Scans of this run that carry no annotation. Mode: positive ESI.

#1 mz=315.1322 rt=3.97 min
95.053 -- 2
105.037 -- 36
106.044 -- 2
107.053 -- 11
133.068 -- 2
149.064 -- 100
150.068 -- 8

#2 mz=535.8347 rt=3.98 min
73.031 -- 9
89.063 -- 57
102.071 -- 26
119.095 -- 8
124.085 -- 12
133.090 -- 100
134.094 -- 17
144.079 -- 26
146.096 -- 9
149.061 -- 9
177.116 -- 55
178.120 -- 8
188.107 -- 10
221.139 -- 9
233.086 -- 12
251.169 -- 9
277.113 -- 14
321.134 -- 9
325.136 -- 30
337.120 -- 20
533.309 -- 15

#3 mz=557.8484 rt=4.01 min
80.057 -- 13
89.062 -- 44
102.072 -- 25
105.035 -- 8
124.085 -- 16
133.090 -- 100
134.095 -- 7
144.081 -- 20
146.099 -- 8
149.064 -- 8
155.104 -- 9
166.093 -- 12
177.118 -- 38
247.090 -- 11
259.090 -- 9
267.059 -- 7
277.104 -- 11
337.107 -- 11
347.175 -- 7
349.162 -- 8
371.095 -- 8
555.197 -- 7

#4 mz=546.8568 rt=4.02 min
89.063 -- 3
124.086 -- 2
133.089 -- 5
149.064 -- 1
155.099 -- 1
177.117 -- 2
233.086 -- 15
234.090 -- 3
335.192 -- 1
337.115 -- 100
338.117 -- 17
339.121 -- 2
545.305 -- 2

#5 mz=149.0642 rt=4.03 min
77.043 -- 12
95.053 -- 37
96.057 -- 4
105.039 -- 100
106.037 -- 9
149.064 -- 14

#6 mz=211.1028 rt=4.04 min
77.043 -- 7
84.964 -- 2
91.057 -- 2
93.073 -- 3
95.053 -- 10
96.056 -- 2
105.037 -- 100
106.040 -- 4
149.065 -- 48
150.069 -- 5

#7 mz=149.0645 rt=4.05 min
77.042 -- 19
95.054 -- 24
105.040 -- 100
106.041 -- 7
149.065 -- 19

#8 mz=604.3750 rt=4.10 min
73.031 -- 10
80.060 -- 9
87.047 -- 12
89.063 -- 46
102.072 -- 28
124.085 -- 25
133.090 -- 100
144.080 -- 10
155.104 -- 16
166.095 -- 16
177.117 -- 34
231.066 -- 8
289.113 -- 68
293.180 -- 12
337.114 -- 34
338.123 -- 10
365.148 -- 25
399.084 -- 8
601.347 -- 25
601.835 -- 12
602.353 -- 10
602.853 -- 10

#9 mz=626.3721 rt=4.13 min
89.063 -- 4
102.072 -- 2
124.086 -- 2
133.090 -- 10
144.082 -- 4
166.097 -- 2
177.117 -- 7
221.146 -- 2
309.178 -- 2
337.117 -- 2
415.989 -- 2
416.985 -- 2
478.006 -- 2
479.011 -- 4
540.022 -- 2
541.027 -- 10
559.036 -- 2
622.046 -- 4
623.052 -- 100
623.858 -- 2
624.054 -- 25
626.367 -- 32

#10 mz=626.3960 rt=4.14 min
89.063 -- 3
133.090 -- 5
144.082 -- 2
155.106 -- 2
166.096 -- 2
177.119 -- 2
221.145 -- 1
337.119 -- 2
393.982 -- 2
415.001 -- 2
415.995 -- 2
477.012 -- 2
478.006 -- 2
479.011 -- 3
540.025 -- 2
541.028 -- 10
542.030 -- 2
559.049 -- 3
622.049 -- 4
623.051 -- 100
623.363 -- 2
624.054 -- 23

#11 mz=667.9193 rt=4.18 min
89.063 -- 87
102.072 -- 32
124.086 -- 22
133.091 -- 100
144.085 -- 43
146.098 -- 17
155.105 -- 20
177.119 -- 49
221.148 -- 16
337.113 -- 49
351.188 -- 23
351.229 -- 61
353.238 -- 16
365.153 -- 20
622.050 -- 48

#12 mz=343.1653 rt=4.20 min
97.069 -- 5
105.038 -- 75
145.071 -- 8
149.064 -- 5
163.081 -- 100
164.084 -- 17
203.109 -- 4

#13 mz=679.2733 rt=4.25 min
149.070 -- 2
335.193 -- 5
337.115 -- 48
337.220 -- 2
338.120 -- 11
351.228 -- 2
363.173 -- 3
364.196 -- 1
365.055 -- 2
365.148 -- 100
365.208 -- 6
366.150 -- 22
367.146 -- 2
367.204 -- 2
391.098 -- 2

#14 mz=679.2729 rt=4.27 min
243.105 -- 2
335.195 -- 4
337.115 -- 55
338.118 -- 12
339.119 -- 2
351.225 -- 2
363.191 -- 1
364.198 -- 2
365.148 -- 100
365.208 -- 3
366.150 -- 26
367.150 -- 3
367.219 -- 3
467.183 -- 2

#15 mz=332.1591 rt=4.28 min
95.051 -- 2
105.037 -- 19
125.062 -- 2
127.111 -- 1
149.019 -- 2
149.065 -- 100
150.068 -- 6
179.003 -- 2
209.124 -- 4
215.032 -- 3
261.102 -- 1

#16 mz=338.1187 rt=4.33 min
184.083 -- 12
197.021 -- 12
215.025 -- 22
216.033 -- 14
217.125 -- 13
335.195 -- 55
336.196 -- 100
338.118 -- 65

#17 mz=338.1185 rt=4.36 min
105.038 -- 24
135.081 -- 17
149.070 -- 21
167.073 -- 39
197.014 -- 18
215.031 -- 37
285.070 -- 18
335.192 -- 23
336.197 -- 100
338.118 -- 81

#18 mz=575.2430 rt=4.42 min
261.117 -- 32
262.122 -- 3
335.194 -- 3
337.115 -- 100
338.118 -- 24
339.121 -- 3
365.146 -- 5
366.150 -- 1

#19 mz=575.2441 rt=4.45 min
261.118 -- 28
262.120 -- 4
335.193 -- 2
337.115 -- 100
338.118 -- 21
339.121 -- 2
365.148 -- 7

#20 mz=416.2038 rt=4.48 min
99.047 -- 5
105.038 -- 20
123.049 -- 5
123.085 -- 5
141.094 -- 5
149.065 -- 100
150.069 -- 19
165.059 -- 5
193.095 -- 6
215.029 -- 13
233.087 -- 5
239.132 -- 5
296.113 -- 5
413.223 -- 6

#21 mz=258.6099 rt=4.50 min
56.971 -- 3
77.041 -- 3
95.053 -- 5
105.037 -- 100
106.042 -- 6
131.006 -- 3
133.020 -- 2
151.035 -- 4
160.997 -- 10
163.081 -- 38
164.082 -- 3
179.007 -- 26
180.010 -- 2
191.064 -- 3
193.024 -- 3
197.018 -- 53
198.022 -- 3
211.035 -- 4
215.029 -- 77
216.032 -- 7
229.046 -- 3
233.039 -- 6

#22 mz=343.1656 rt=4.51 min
105.037 -- 66
106.040 -- 13
149.063 -- 5
163.081 -- 100
164.084 -- 9
167.077 -- 5
197.018 -- 4
215.031 -- 8

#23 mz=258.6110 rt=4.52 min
56.971 -- 2
95.052 -- 4
105.037 -- 100
106.040 -- 11
131.004 -- 2
133.022 -- 3
151.031 -- 5
160.996 -- 12
163.080 -- 35
164.083 -- 4
179.008 -- 28
183.038 -- 2
191.063 -- 3
193.025 -- 3
197.018 -- 52
198.023 -- 5
209.074 -- 3
211.034 -- 6
215.029 -- 82
216.033 -- 7
229.045 -- 5
233.039 -- 6

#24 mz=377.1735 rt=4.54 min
105.037 -- 26
106.040 -- 2
149.064 -- 3
160.996 -- 4
163.081 -- 3
179.007 -- 9
191.065 -- 5
197.018 -- 21
198.025 -- 2
209.075 -- 7
215.029 -- 38
216.032 -- 3
233.040 -- 2
249.108 -- 4
258.109 -- 100
259.112 -- 6
260.106 -- 4
267.121 -- 2
295.094 -- 14
296.099 -- 3
313.105 -- 25
314.111 -- 3

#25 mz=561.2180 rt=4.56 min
160.995 -- 3
179.007 -- 3
197.018 -- 12
215.029 -- 31
233.042 -- 3
237.049 -- 2
255.061 -- 6
261.118 -- 10
262.120 -- 4
277.084 -- 3
295.094 -- 27
296.095 -- 5
313.107 -- 45
314.109 -- 7
321.179 -- 6
323.091 -- 100
324.094 -- 15
325.096 -- 2
337.114 -- 3
341.101 -- 56
342.108 -- 8
515.214 -- 2

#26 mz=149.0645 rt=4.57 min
77.042 -- 21
95.053 -- 55
105.038 -- 100
106.041 -- 6
149.063 -- 21

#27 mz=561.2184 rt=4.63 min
160.995 -- 4
179.006 -- 11
197.018 -- 18
215.029 -- 38
233.039 -- 4
255.062 -- 7
261.117 -- 14
262.122 -- 4
277.083 -- 3
295.095 -- 46
296.099 -- 6
313.106 -- 65
314.110 -- 9
321.175 -- 4
323.091 -- 100
323.194 -- 3
324.093 -- 21
325.096 -- 5
341.101 -- 92
342.103 -- 17
343.102 -- 4
515.211 -- 7

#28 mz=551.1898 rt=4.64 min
160.996 -- 5
163.081 -- 12
179.007 -- 12
197.018 -- 31
215.028 -- 50
216.032 -- 5
255.063 -- 8
261.117 -- 5
277.084 -- 9
295.094 -- 71
296.098 -- 11
313.060 -- 15
313.104 -- 76
314.110 -- 15
315.056 -- 5
315.108 -- 5
331.021 -- 6
331.072 -- 100
332.075 -- 18
333.071 -- 37
417.136 -- 6
515.211 -- 8

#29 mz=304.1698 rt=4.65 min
81.073 -- 7
105.039 -- 28
149.064 -- 10
160.996 -- 8
179.007 -- 44
189.050 -- 9
191.063 -- 15
197.018 -- 46
215.028 -- 100
217.080 -- 9
229.080 -- 14
231.099 -- 15
243.102 -- 7
247.091 -- 36
249.105 -- 7
251.098 -- 7
253.116 -- 15
261.112 -- 7
269.114 -- 34
271.130 -- 11
287.124 -- 41
295.097 -- 8

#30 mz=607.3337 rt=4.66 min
229.084 -- 3
247.093 -- 6
251.104 -- 1
261.117 -- 5
262.120 -- 3
269.117 -- 4
287.125 -- 7
351.195 -- 11
352.198 -- 2
365.147 -- 7
366.150 -- 7
367.153 -- 3
367.213 -- 1
369.206 -- 39
370.212 -- 9
371.211 -- 2
387.217 -- 100
388.221 -- 20
389.217 -- 2
410.234 -- 1
607.335 -- 6

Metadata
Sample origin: Homo sapiens
Instrument: maXis
Preparation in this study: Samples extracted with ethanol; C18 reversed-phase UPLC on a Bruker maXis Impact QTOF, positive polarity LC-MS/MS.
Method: C18 RP-UPLC maXis Impact positive mode
Clinical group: healthy late preterm infant
Material: skin swab
